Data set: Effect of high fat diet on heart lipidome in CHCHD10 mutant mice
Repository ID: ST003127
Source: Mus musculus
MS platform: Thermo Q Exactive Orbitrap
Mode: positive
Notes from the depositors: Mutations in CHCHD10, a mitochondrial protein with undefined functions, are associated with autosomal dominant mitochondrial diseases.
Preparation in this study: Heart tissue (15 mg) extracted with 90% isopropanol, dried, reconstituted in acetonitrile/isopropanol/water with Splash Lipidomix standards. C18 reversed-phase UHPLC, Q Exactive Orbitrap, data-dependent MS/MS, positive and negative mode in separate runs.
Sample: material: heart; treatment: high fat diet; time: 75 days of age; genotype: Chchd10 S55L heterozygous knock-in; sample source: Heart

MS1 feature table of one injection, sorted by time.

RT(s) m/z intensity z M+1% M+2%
1368 912.764 9.5e5 - - -
1368 635.596 8.4e5 1 34 -
1368 856.746 7.7e5 - - -
1368 617.585 4.9e5 - - -
1368 748.643 4.3e5 1 70 -
1368 586.540 3.7e5 1 57 -
1368 853.497 2.7e5 - - -
1368 819.529 2.5e5 - - -
1368 536.575 2.5e5 - - -
1368 731.604 2.1e5 - - -
1368 474.402 2.0e5 - - -
1368 723.510 1.9e5 - - -
1368 310.310 1.9e5 - - -
1369 887.752 8.6e5 - - -
1369 852.516 3.7e5 - - -
1369 384.420 3.1e5 - - -
1369 738.059 2.7e5 - - -
1369 990.788 2.3e5 - - -
1370 834.717 2.0e6 1 49 -
1370 704.691 5.9e5 1 46 -
1370 835.486 5.8e5 1 63 -
1370 822.717 4.7e5 1 58 -
1370 1171.754 4.0e5 1 75 -
1370 600.467 4.0e5 - - -
1370 836.677 3.7e5 - - -
1370 708.648 3.4e5 - - -
1370 652.624 2.7e5 - - -
1371 944.740 4.4e5 - - -
1371 910.749 4.3e5 - - -
1371 636.555 4.2e5 1 50 -
1371 1054.818 3.5e5 - - -
1371 536.165 2.9e5 - - -
1371 793.613 2.6e5 - - -
1372 828.649 2.3e6 1 58 17
1372 860.733 2.2e6 1 59 -
1372 934.804 1.4e6 1 62 -
1372 908.789 1.0e6 1 64 -
1372 682.633 5.4e5 1 43 -
1372 810.658 5.2e5 - - -
1372 699.594 4.8e5 1 36 -
